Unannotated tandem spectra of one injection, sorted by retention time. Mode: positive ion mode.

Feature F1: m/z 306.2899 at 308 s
154.9119;9%
180.1183;8%
187.2297;8%
221.0377;100%
221.9455;5%
236.1443;8%
244.2282;17%
247.0009;9%
248.1270;7%
249.1407;13%
261.2841;5%
269.9350;5%
274.2886;8%
278.3290;8%
279.2423;12%
282.8769;6%
288.2386;54%
289.2173;20%

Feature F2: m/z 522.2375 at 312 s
264.2436;7%
265.2363;13%
279.1783;16%
280.2101;9%
329.3360;6%
347.3365;43%
348.2634;27%
436.8776;10%
449.1517;92%
462.4335;7%
464.1918;8%
466.2687;8%
468.4271;7%
485.5076;5%
486.2819;6%
503.4831;100%
504.4120;49%
505.2029;24%

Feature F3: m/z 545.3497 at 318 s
371.2950;10%
375.3047;23%
377.2024;27%
423.3851;13%
429.3004;14%
460.9434;19%
463.1541;33%
484.3610;24%
485.3097;33%
487.1390;53%
498.5911;12%
501.2503;13%
503.1092;11%
513.3043;15%
527.3915;100%
528.4135;39%
530.3815;15%
536.5518;12%

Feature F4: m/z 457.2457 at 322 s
156.0939;16%
233.2038;7%
234.8151;9%
261.1525;14%
327.2980;8%
343.1405;8%
356.9861;14%
372.0593;13%
375.0872;17%
385.4624;8%
397.0914;31%
399.2516;29%
421.3188;12%
425.2431;7%
427.7243;7%
438.5206;28%
439.3131;100%
440.3935;8%

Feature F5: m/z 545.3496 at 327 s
184.0833;25%
369.2623;42%
371.0811;67%
383.4735;29%
402.1080;24%
427.2089;26%
457.1925;28%
462.9228;100%
463.7345;50%
485.2378;39%
487.2793;69%
501.2275;46%
503.2253;24%
513.4531;41%
518.9490;24%
526.6368;59%
527.4047;82%
528.2479;31%

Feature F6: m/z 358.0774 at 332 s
210.0371;66%
322.1008;46%
358.0775;100%

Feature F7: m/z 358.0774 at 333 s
99.0887;1%
114.0972;1%
227.2727;2%
240.2995;5%
241.2610;7%
271.2853;2%
273.1891;6%
280.2154;2%
284.1827;2%
298.2501;3%
299.1592;3%
300.3205;2%
314.0153;2%
322.1707;100%
323.2073;9%
326.2140;1%
340.2472;19%
341.2962;7%

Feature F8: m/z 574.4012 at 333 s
90.9065;3%
92.1265;3%
104.1063;5%
128.9540;6%
163.8470;4%
165.1644;4%
184.0736;10%
213.9849;7%
375.1717;100%
402.8580;3%
409.2604;4%
410.8516;5%
431.2347;69%
455.1898;4%
485.2087;6%
487.2995;17%
501.7591;3%
510.3306;3%

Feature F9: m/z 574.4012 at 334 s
431.2848;28%
471.1209;4%
485.3108;7%
487.2572;100%
489.2772;6%
493.0349;8%
514.3541;6%
515.1718;5%
516.2995;4%
517.2211;5%
529.8605;3%
530.6599;3%
538.4617;4%
542.4951;3%
548.3627;4%
555.6846;8%
556.4114;22%
557.3954;30%

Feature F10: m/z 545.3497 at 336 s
184.2265;6%
364.1091;5%
373.0953;11%
377.2573;6%
459.8711;20%
460.9865;10%
461.6794;7%
462.9798;5%
481.8999;13%
484.7247;9%
485.3470;7%
487.3676;18%
489.3492;5%
501.2326;7%
508.6655;9%
509.4753;14%
526.4417;12%
527.4084;100%

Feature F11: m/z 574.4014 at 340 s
126.0205;3%
128.9540;5%
164.9209;4%
182.9757;3%
184.0736;5%
186.1045;3%
196.1154;3%
213.7508;3%
319.1104;5%
363.2722;4%
375.1720;100%
410.8526;5%
431.2345;75%
485.1083;4%
485.2027;5%
487.2954;23%
514.0854;3%
562.0853;3%

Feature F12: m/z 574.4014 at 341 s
375.2859;3%
431.1652;32%
455.0532;2%
471.2480;4%
476.2896;3%
487.2502;100%
489.0392;8%
492.0498;4%
493.1053;8%
514.2524;11%
515.1693;8%
516.2880;6%
517.1417;4%
529.6943;2%
538.4637;3%
555.4479;8%
556.4592;20%
557.3699;12%

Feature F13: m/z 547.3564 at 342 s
110.1155;25%
128.9536;100%
133.8434;27%
183.2143;28%
208.2165;29%
397.0565;35%
455.1867;34%
497.4771;28%
528.5156;53%
529.5146;38%

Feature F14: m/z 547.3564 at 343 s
262.2716;8%
377.3002;14%
432.3902;8%
462.0268;21%
463.0062;13%
465.1529;17%
486.1928;12%
487.2554;44%
488.2322;17%
489.2280;14%
493.3895;14%
511.4252;13%
515.3904;7%
520.9352;10%
528.6328;40%
529.5148;100%
530.4095;73%
538.6367;20%

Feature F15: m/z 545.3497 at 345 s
184.2119;48%
263.1949;18%
360.0671;27%
362.3983;16%
397.3793;17%
409.3576;16%
413.4224;25%
423.4674;26%
429.3665;15%
463.0880;21%
467.6535;15%
485.1454;33%
487.0659;55%
518.7843;21%
519.7963;38%
526.9003;82%
527.5427;100%
536.7363;29%

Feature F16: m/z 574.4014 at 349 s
375.2119;4%
385.3875;2%
431.2274;26%
485.3002;3%
487.2242;100%
488.2454;2%
489.2199;3%
492.1819;2%
493.0918;3%
514.1053;4%
515.2822;2%
516.3956;3%
517.2951;2%
530.2293;2%
539.3679;2%
555.5485;4%
556.4724;21%
557.4612;11%

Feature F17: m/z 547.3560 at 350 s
339.1649;7%
371.2249;9%
431.1590;11%
462.1816;8%
463.0416;7%
465.1919;11%
486.3133;7%
487.2453;31%
488.2402;19%
489.2663;26%
503.0304;14%
504.2611;8%
511.5280;10%
515.3525;9%
528.6364;56%
529.4955;100%
530.3561;61%
538.4578;16%

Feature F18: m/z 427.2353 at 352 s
129.0732;11%
185.0862;8%
269.1793;91%
273.2462;7%
287.1838;27%
315.1958;34%
325.2631;7%
343.0615;7%
345.0432;42%
367.2181;11%
369.1367;47%
381.2504;8%
382.3542;13%
383.3005;7%
391.3253;21%
408.4947;16%
409.3316;100%
410.3672;15%

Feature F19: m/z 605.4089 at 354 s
118.1225;50%
121.0210;30%
128.9541;100%
155.0098;38%
164.9209;42%
174.0067;36%
220.2625;30%
264.2691;63%
289.2521;62%
316.1039;37%
363.2891;45%
397.2687;42%
440.8248;36%
523.2848;40%
547.2283;77%
552.9026;31%
586.5942;57%
587.5944;42%

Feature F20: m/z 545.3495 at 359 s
151.0579;4%
168.1107;17%
184.0436;20%
270.2248;8%
365.2734;6%
385.4671;24%
389.2862;9%
403.4692;10%
449.3890;11%
456.3734;9%
463.2208;14%
485.4985;9%
487.3678;9%
503.7342;6%
519.0251;13%
525.5125;33%
526.4534;19%
527.3020;100%

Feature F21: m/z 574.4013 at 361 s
115.9651;3%
127.9173;3%
192.9616;3%
303.0802;3%
348.0165;3%
375.1717;100%
404.6941;3%
431.2351;64%
434.2992;3%
465.8335;3%
469.4366;3%
487.2982;24%

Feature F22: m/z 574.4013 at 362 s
375.2097;3%
420.4730;4%
431.1899;36%
451.3969;7%
452.4079;11%
455.4207;1%
458.3143;1%
487.2882;100%
489.1174;1%
492.0887;2%
493.1600;1%
514.2775;4%
516.3571;1%
517.2384;1%
541.5213;2%
555.4502;2%
556.5031;8%
557.3965;3%

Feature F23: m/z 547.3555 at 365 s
227.1194;7%
377.3262;7%
386.2230;7%
408.4341;7%
462.0905;11%
471.5140;9%
486.7568;14%
487.4157;66%
488.2860;47%
489.1865;12%
497.5283;7%
501.4604;7%
503.0863;8%
528.4896;50%
529.4154;100%
530.4539;61%
537.9644;25%
538.6768;8%

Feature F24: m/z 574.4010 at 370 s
125.8301;3%
198.9285;3%
225.8977;3%
252.9783;3%
292.0927;3%
321.1644;3%
375.1713;100%
376.1643;4%
388.3046;3%
431.2339;71%
480.7485;3%
487.2950;23%
574.4018;7%

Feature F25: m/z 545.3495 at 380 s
124.9813;7%
184.0265;38%
185.1312;16%
215.1801;13%
255.1549;32%
256.2819;5%
447.2269;5%
463.1940;8%
469.0159;5%
472.3362;6%
484.1101;21%
485.2625;20%
487.3278;5%
509.4423;8%
513.6008;5%
526.4559;9%
527.3707;100%
528.4252;7%

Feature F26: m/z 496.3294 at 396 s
104.0667;7%
105.0631;3%
184.0131;25%
185.0102;10%
186.0294;5%
476.3346;4%
477.3220;41%
478.2882;100%
479.3612;3%

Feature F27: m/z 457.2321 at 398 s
146.9214;52%
147.9409;3%
311.2899;53%
312.2656;7%
320.8715;3%
333.2922;15%
359.3082;5%
370.3757;6%
373.2045;4%
397.4025;6%
399.3498;22%
413.1971;32%
421.2368;9%
425.1058;3%
439.2557;100%
440.2716;8%
445.7209;4%
448.1142;3%

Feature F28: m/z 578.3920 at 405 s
239.3009;2%
265.3343;4%
337.2951;1%
489.0608;1%
491.3347;1%
496.2390;2%
502.4028;1%
518.4059;3%
519.5014;5%
520.3602;100%
521.2111;2%
523.1558;9%
527.7625;1%
546.5366;1%
559.5218;10%
560.5151;24%
561.3461;5%
569.6739;1%

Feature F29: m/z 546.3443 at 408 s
104.1068;45%
105.1101;13%
106.1107;2%
124.9997;2%
184.0732;100%
185.0770;37%
186.0777;22%
258.1094;1%
527.3318;2%
528.3352;10%
546.3463;17%

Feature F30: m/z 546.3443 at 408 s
184.0239;36%
185.0279;12%
186.1265;5%
526.4254;4%
527.3524;94%
528.3190;100%
529.3347;17%

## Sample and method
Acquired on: LTQ Velos ETD
Sample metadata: run type: pooled QC; method: LC-MS/MS lipidomics positive mode
Project: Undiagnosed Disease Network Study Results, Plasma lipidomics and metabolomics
